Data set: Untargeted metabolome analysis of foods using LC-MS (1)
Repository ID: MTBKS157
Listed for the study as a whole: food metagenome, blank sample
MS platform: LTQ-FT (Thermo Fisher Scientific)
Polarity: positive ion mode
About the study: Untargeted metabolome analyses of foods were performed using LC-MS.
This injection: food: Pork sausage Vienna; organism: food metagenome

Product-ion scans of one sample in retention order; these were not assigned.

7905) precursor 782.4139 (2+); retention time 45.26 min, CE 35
> 60 %: 730.285 | 5–25 %: 559.576 602.167 614.331 616.029 658.878 665.457 672.233 673.308 731.158 756.310 773.585 803.631 845.815 950.697 951.578 988.743 1063.708 | ≤ 5 %: 495.163 550.402 596.826 673.910 748.105 774.519 882.734 1064.601

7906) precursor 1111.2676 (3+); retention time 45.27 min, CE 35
> 60 %: 1472.559 1994.602 | 25–60 %: 1929.081 1998.621 | 5–25 %: 502.291 1028.755 1034.885 1062.985 1078.039 1087.176 1093.584 1142.785 1185.266 1185.989 1330.459 1384.325 1415.843 1416.599 1463.306 1464.412 1536.327 1537.065 1863.200 1865.891 1901.929 1903.458 1930.795 1934.336 1935.773 1949.720 1966.681 1967.325 1968.880 1973.128 1977.050 1996.738

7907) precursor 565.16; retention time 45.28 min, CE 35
> 60 %: 287.167 | 5–25 %: 419.166 516.519 534.238

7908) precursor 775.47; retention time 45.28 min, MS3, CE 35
> 60 %: 662.535 | 25–60 %: 757.556 758.440 | 5–25 %: 218.205 276.215 341.415 345.631 368.704 458.177 488.327 492.297 496.297 602.555 603.782 627.500 644.426 663.632 740.860 741.555 | ≤ 5 %: 453.474 573.444 645.745 678.834 759.599

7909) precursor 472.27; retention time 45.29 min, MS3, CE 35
> 60 %: 388.419 | ≤ 5 %: 406.958

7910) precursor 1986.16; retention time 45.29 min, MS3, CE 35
> 60 %: 1916.385 1955.475 1981.044 | 25–60 %: 1846.869 1904.798 1917.946 1945.272 | 5–25 %: 1833.389 1853.490 1876.775 1886.884 1893.872 1897.198 1901.812 1939.739 1952.629 1959.230 1960.835 1968.887 1973.097 1984.239 | ≤ 5 %: 1881.633

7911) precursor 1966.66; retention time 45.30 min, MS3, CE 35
> 60 %: 1888.173 1962.601 | 25–60 %: 1866.642 1923.173 1940.169 | 5–25 %: 1834.525 1900.698 1954.900 1960.072

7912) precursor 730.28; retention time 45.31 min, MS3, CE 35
> 60 %: 599.354 601.986 | 25–60 %: 485.525 545.198 600.223 608.340 616.961 648.141 716.195 721.096 | 5–25 %: 450.359 459.955 471.628 484.392 494.386 498.071 544.033 559.389 614.498 615.995 673.933 702.572 | ≤ 5 %: 586.620

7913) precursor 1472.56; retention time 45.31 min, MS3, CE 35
> 60 %: 688.803 848.373 886.573 931.119 1404.396 | 25–60 %: 724.000 982.544 998.760 1000.943 1372.810 | 5–25 %: 1470.328

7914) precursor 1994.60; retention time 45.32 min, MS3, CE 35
> 60 %: 1929.875 | 25–60 %: 1898.494 1899.208 1988.177 | 5–25 %: 1787.047 1868.795 1928.365 1931.016 1939.344 1942.203 1957.790 1970.238 1975.105 | ≤ 5 %: 1936.613 1940.475

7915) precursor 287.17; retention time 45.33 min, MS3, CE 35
> 60 %: 153.031 | 25–60 %: 203.056 219.321 245.141 | 5–25 %: 65.176 160.213

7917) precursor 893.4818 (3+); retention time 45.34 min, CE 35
> 60 %: 1997.116 | 25–60 %: 1082.570 1877.865 1996.136 | 5–25 %: 1147.095 1197.401 1869.303 1895.055 1963.901 1972.746 1975.760 1989.832 | ≤ 5 %: 1868.645 1961.809 1974.093

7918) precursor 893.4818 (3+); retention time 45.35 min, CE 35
> 60 %: 1082.187 1945.100 1961.788 1968.311 | 25–60 %: 1082.849 1333.393 1779.734 1953.661 1991.189 1997.036 | 5–25 %: 628.418 670.931 837.224 847.655 928.911 993.875 1037.111 1089.445 1116.422 1146.569 1216.694 1218.569 1659.290 1858.345 1871.765 1876.470 1906.334 1933.668 1935.284 1955.502 1958.318 1960.682 1962.689 1985.597 1988.473 1993.782

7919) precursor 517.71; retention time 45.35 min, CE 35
> 60 %: 485.290 498.187 499.320 500.216 505.745 | 25–60 %: 318.235 374.221 402.049 423.363 430.434 441.425 453.507 471.104 479.040 506.447 | 5–25 %: 230.145 238.281 299.228 355.121 356.691 380.012 407.324 428.128 456.532 463.343 468.528 481.205 490.536 501.305 507.209

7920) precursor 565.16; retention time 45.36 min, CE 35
> 60 %: 287.176 | 5–25 %: 260.117 419.219 493.950 536.342 542.667 546.580 | ≤ 5 %: 389.343 537.240

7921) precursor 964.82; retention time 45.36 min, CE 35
> 60 %: 929.598 948.322 | 25–60 %: 421.975 591.037 733.810 845.569 867.250 868.060 871.279 930.317 946.525 | 5–25 %: 747.476

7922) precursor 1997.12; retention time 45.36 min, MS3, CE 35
> 60 %: 1959.144 | 25–60 %: 1918.590 1945.755 | 5–25 %: 1764.582 1797.206 1801.158 1851.091 1859.030 1899.932 1939.759 1985.710 | ≤ 5 %: 1967.609

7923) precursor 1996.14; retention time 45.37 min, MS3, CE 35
> 60 %: 1933.472 1939.093 1984.080 | 25–60 %: 1851.407 1938.056 1974.278 1982.608 | 5–25 %: 908.663 1476.398 1750.818 1760.823 1795.359 1866.574 1903.500 1912.289 1915.879 1929.727 1932.716 1935.321 1941.126 1942.849 1968.061 1975.896 1992.478 1993.528 | ≤ 5 %: 1270.105 1790.734 1862.598 1871.156 1949.084 1955.260 1961.913

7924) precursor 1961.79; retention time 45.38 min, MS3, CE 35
> 60 %: 1910.839 | 25–60 %: 1857.245 1912.340 1925.226 1943.614 1953.412 | 5–25 %: 1724.760 1876.305 1882.044 1890.055 1917.259 1922.880 1927.961 1935.565 1939.775

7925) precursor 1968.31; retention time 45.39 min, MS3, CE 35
> 60 %: 1839.293 | 25–60 %: 1944.737 1953.473 | 5–25 %: 1900.046 1926.174 1957.664 1960.821 1962.748 1964.660 | ≤ 5 %: 1937.827

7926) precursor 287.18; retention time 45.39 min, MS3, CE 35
> 60 %: 287.420

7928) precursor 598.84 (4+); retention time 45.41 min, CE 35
> 60 %: 666.221 1999.955 | 25–60 %: 760.358 1992.939 | 5–25 %: 429.981 444.438 461.274 466.245 474.886 517.589 560.959 566.644 570.541 657.255 667.068 675.025 698.743 699.562 722.842 748.990 754.725 761.127 763.478 796.269 801.441 1931.985 1945.126 1951.446 1990.675 1997.616 | ≤ 5 %: 186.015 522.877 580.130 1982.263

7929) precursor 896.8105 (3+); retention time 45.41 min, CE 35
> 60 %: 1959.362 | 25–60 %: 789.007 1182.953 1862.816 1922.694 1949.364 1969.445 | 5–25 %: 795.610 818.322 819.156 841.320 845.299 852.082 852.684 860.239 921.461 1136.571 1192.090 1192.700 1198.495 1236.163 1874.636 1899.896 1903.652 1937.258 1939.541 1941.671 1946.392 1951.286 1955.782 1957.712 1972.412 1980.655 1988.084 1991.065 1996.888

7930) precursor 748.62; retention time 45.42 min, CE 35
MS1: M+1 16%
> 60 %: 698.729 | 5–25 %: 369.151 403.181 618.897 668.832 675.638 690.486 694.389 696.053 719.764 726.686 730.059 730.784 | ≤ 5 %: 475.523 565.370 573.018 587.241 631.907 648.547 689.310 714.029

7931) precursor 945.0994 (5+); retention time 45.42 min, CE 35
> 60 %: 1903.640 | 25–60 %: 976.204 1859.517 1868.930 1887.272 1999.426 | 5–25 %: 776.987 819.682 890.792 896.171 898.166 914.152 916.241 918.619 920.849 958.605 1060.446 1079.173 1119.653 1121.062 1122.477 1141.124 1148.080 1769.300 1830.014 1893.600 1901.072 1912.779 | ≤ 5 %: 1088.968 1118.309 1165.020 1381.161 1447.397 1933.910

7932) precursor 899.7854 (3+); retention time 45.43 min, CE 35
> 60 %: 839.049 | 25–60 %: 832.815 1908.851 1933.176 1981.313 1993.297 | 5–25 %: 778.284 805.920 837.492 844.671 859.039 885.040 887.822 890.293 929.062 931.258 1011.110 1036.443 1093.034 1166.688 1217.606 1266.940 1910.629 1916.392 1938.712 1954.565 1971.802 1977.087 1992.309 1998.324 | ≤ 5 %: 763.029 845.285 853.462 882.476 1868.898 1994.365

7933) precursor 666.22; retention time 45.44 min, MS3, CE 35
> 60 %: 622.760 | 25–60 %: 613.840 | 5–25 %: 210.982 429.945 592.520 648.551 657.636 | ≤ 5 %: 262.248 430.558 656.738

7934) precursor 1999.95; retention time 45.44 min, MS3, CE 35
> 60 %: 1946.119 1957.437 | 25–60 %: 1916.514 1980.885 | 5–25 %: 1801.544 1878.378 1889.130 1926.336 1937.002 1952.071 1963.487 1975.137 1982.492 | ≤ 5 %: 1941.782 1955.730 1991.341

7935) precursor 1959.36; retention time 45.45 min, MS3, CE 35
> 60 %: 1785.576 | 25–60 %: 1859.706 1883.937 1906.624 1936.091 | 5–25 %: 1826.877 1835.493 1851.293 1852.833 1861.960 1876.217 1880.646 1885.664 1893.641 1904.071 1910.824 1917.366 1923.546 1930.104 1932.765 1936.766 | ≤ 5 %: 1108.089 1955.557 1956.936

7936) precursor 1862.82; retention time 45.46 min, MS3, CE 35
> 60 %: 1846.167 1849.979 | 25–60 %: 1848.592 | 5–25 %: 1452.003 1774.064 1781.330 1816.274 1844.315 1854.536 | ≤ 5 %: 1241.107

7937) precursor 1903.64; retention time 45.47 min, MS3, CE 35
> 60 %: 1879.126 | 25–60 %: 1781.385 1858.954 1881.339 1898.006 | 5–25 %: 1542.439 1689.734 1712.053 1758.904 1776.748 1814.334 1822.680 1827.239 1843.388 1850.609 1857.530 1863.789 1866.585 1867.627 1886.879 | ≤ 5 %: 1441.875 1750.718 1806.600 1810.886 1901.047

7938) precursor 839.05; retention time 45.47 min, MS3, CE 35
> 60 %: 821.460 | 25–60 %: 535.224 612.375 614.791 697.214 808.577 | 5–25 %: 613.187 711.120 781.036 798.453

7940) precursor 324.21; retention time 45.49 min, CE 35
> 60 %: 268.210

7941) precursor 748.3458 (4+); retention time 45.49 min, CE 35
> 60 %: 931.481 | 25–60 %: 698.872 869.059 1961.063 | 5–25 %: 690.353 694.141 695.248 699.908 814.562 815.352 869.809 925.477 930.838 959.913 960.591 1943.371 1947.847 1959.338 1970.398 1976.509 1986.564 1991.996 1993.541 1996.633 | ≤ 5 %: 687.442 695.900 776.656 932.370 961.282 1221.833 1889.073 1912.717 1951.307 1971.129

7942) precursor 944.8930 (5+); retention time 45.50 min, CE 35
> 60 %: 1997.993 | 5–25 %: 918.714 1851.079 1938.106 1951.888 1965.343 1976.178 1977.315 1984.731 1999.578 | ≤ 5 %: 1950.877 1971.858 1997.090

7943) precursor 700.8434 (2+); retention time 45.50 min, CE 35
> 60 %: 1002.575 | 25–60 %: 399.212 | 5–25 %: 201.081 286.156 371.155 491.258 609.231 610.180 635.613 668.559 683.396 684.438 692.428 772.818 774.671 775.454 792.361 871.504 910.364 1003.658 1140.500 1141.792 1269.468 1270.439 | ≤ 5 %: 676.412 678.296 853.661 971.403

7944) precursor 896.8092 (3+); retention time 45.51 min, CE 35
> 60 %: 1183.458 | 25–60 %: 789.299 841.203 884.961 980.254 1182.638 1192.049 1193.447 1973.510 1998.621 | 5–25 %: 730.471 770.501 780.783 784.311 795.314 809.959 812.209 824.221 841.979 847.369 878.979 981.402 1050.173 1084.977 1098.762 1126.897 1136.481 1174.160 1192.685 1763.150 1929.256 1934.637 1946.090 1947.391 1981.396 1995.182

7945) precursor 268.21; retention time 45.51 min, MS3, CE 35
> 60 %: 212.028

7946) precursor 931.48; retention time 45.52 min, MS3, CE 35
> 60 %: 849.734 858.606 876.402 919.454 | 25–60 %: 456.282 562.256 670.559 777.163 831.725 833.931 838.491 874.147 881.977 | 5–25 %: 331.799 350.098 430.341 523.465 536.522 565.855 578.427 708.482 741.954 766.861 921.488 | ≤ 5 %: 625.765

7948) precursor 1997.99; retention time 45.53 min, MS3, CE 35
> 60 %: 1961.187 | 25–60 %: 1992.259 | 5–25 %: 1908.562 1924.730 1943.633 1952.218 1958.122 1979.811 1980.916 1992.906 1994.622 | ≤ 5 %: 1970.485
